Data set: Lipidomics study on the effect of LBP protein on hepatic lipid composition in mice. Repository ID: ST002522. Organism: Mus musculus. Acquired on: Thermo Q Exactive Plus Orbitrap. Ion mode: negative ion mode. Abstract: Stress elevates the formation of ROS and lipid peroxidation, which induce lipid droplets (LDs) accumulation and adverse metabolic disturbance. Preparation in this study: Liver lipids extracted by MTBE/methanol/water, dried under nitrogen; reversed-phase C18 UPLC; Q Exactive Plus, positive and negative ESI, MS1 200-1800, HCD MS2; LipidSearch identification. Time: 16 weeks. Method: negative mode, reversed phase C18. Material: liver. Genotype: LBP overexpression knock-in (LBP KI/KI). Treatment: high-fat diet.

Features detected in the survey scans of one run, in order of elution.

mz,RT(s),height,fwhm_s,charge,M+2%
860.7756,1245,8.1e4,22,-,-
954.7631,1245,7.6e4,19,-,-
727.8094,1245,5.0e4,8,-,-
676.8730,1245,4.3e4,21,-,-
726.7948,1245,3.9e4,12,-,-
322.9020,1246,2.6e5,26,-,-
526.8652,1246,1.5e5,25,-,-
688.8297,1246,1.1e5,21,-,-
750.7999,1246,1.0e5,26,-,-
818.7873,1246,8.4e4,21,-,-
452.8449,1246,7.3e4,37,-,-
484.8676,1246,6.7e4,18,-,-
564.9338,1246,5.7e4,25,-,-
696.8571,1246,5.2e4,27,-,-
215.0669,1246,5.1e4,36,-,-
932.7696,1246,4.8e4,15,-,-
678.8110,1246,4.5e4,12,-,-
254.9151,1248,2.7e5,32,-,-
430.9255,1248,2.6e5,30,-,-
498.9126,1248,2.6e5,30,-,-
390.8891,1248,2.0e5,29,-,-
692.8511,1248,1.2e5,27,-,-
624.8642,1248,1.2e5,29,-,-
392.8933,1248,1.1e5,29,-,-
792.7895,1248,9.6e4,23,-,-
656.8133,1248,8.2e4,33,-,-
552.8551,1248,7.7e4,32,-,-
886.7744,1248,7.6e4,19,-,-
600.8522,1248,7.0e4,26,-,-
744.8598,1248,6.6e4,10,-,-
608.8881,1248,6.4e4,16,-,-
542.8373,1248,5.8e4,14,-,-
944.7447,1248,5.7e4,21,-,-
980.7743,1248,5.6e4,23,-,-
281.1741,1248,4.2e4,21,-,-
254.9233,1248,3.5e4,19,-,-
226.9642,1249,3.0e5,70,1,-
572.8482,1249,1.3e5,16,-,-
682.8113,1249,1.1e5,23,-,-
556.8766,1249,1.1e5,21,-,-
620.8427,1249,9.0e4,21,-,-
336.9395,1249,8.5e4,37,-,-
404.9265,1249,8.4e4,29,-,-
876.7563,1249,7.0e4,14,-,-
864.7809,1249,6.9e4,19,-,-
770.7954,1249,6.6e4,43,-,-
447.9060,1249,6.4e4,25,-,-
668.8396,1249,6.0e4,26,-,-
764.8441,1249,5.5e4,16,-,-
486.3489,1249,5.2e4,22,-,-
406.8634,1249,5.1e4,14,-,-
365.9098,1249,4.5e4,24,-,-
493.8160,1249,4.4e4,15,-,-
216.0175,1249,4.3e4,74,-,-
1012.7295,1249,4.2e4,8,-,-
758.8258,1249,4.2e4,21,-,-
432.9231,1249,4.0e4,6,-,-
880.7542,1249,4.0e4,12,-,-
712.8337,1251,1.4e5,25,1,-
708.8247,1251,1.2e5,30,-,-
640.8369,1251,1.1e5,22,-,-
780.8208,1251,1.1e5,28,-,-
672.7930,1251,6.4e4,18,-,-
689.8021,1251,5.0e4,22,-,-
628.8704,1252,6.3e4,32,-,-
740.7795,1252,5.8e4,22,-,-
386.8569,1253,5.7e4,40,-,-
812.7683,1253,5.7e4,19,-,-
411.8786,1253,5.5e4,27,-,-
757.7884,1253,4.8e4,15,-,-
383.8780,1253,4.5e4,39,-,-
384.8593,1255,1.6e5,44,-,-
396.8893,1255,1.2e5,40,-,-
546.8365,1255,9.6e4,34,-,-
604.8073,1255,6.4e4,22,-,-
673.8283,1255,5.7e4,38,-,-
536.8190,1255,5.7e4,28,-,-
443.8285,1255,4.9e4,25,-,-
525.8482,1255,3.8e4,22,-,-
373.8606,1255,3.8e4,50,-,-
258.9140,1256,2.5e5,51,-,-
660.8204,1256,1.5e5,30,-,-
728.8073,1256,1.3e5,30,-,-
410.8623,1256,1.2e5,33,-,-
608.8058,1256,1.0e5,28,-,-
614.8240,1256,9.7e4,30,-,-
676.7933,1256,9.3e4,28,-,-
796.7947,1256,9.0e4,26,-,-
316.8726,1256,8.5e4,26,-,-
504.8617,1256,8.4e4,21,-,-
393.8912,1256,8.0e4,37,-,-
478.8490,1256,7.8e4,29,-,-
808.7663,1256,7.5e4,21,-,-
464.8766,1256,6.6e4,32,-,-
553.8261,1256,6.0e4,34,-,-
744.7811,1256,6.0e4,32,-,-
621.8136,1256,4.9e4,25,-,-
854.7603,1256,3.9e4,14,-,-
317.9149,1256,3.8e4,45,-,-
398.8840,1256,3.8e4,50,-,-
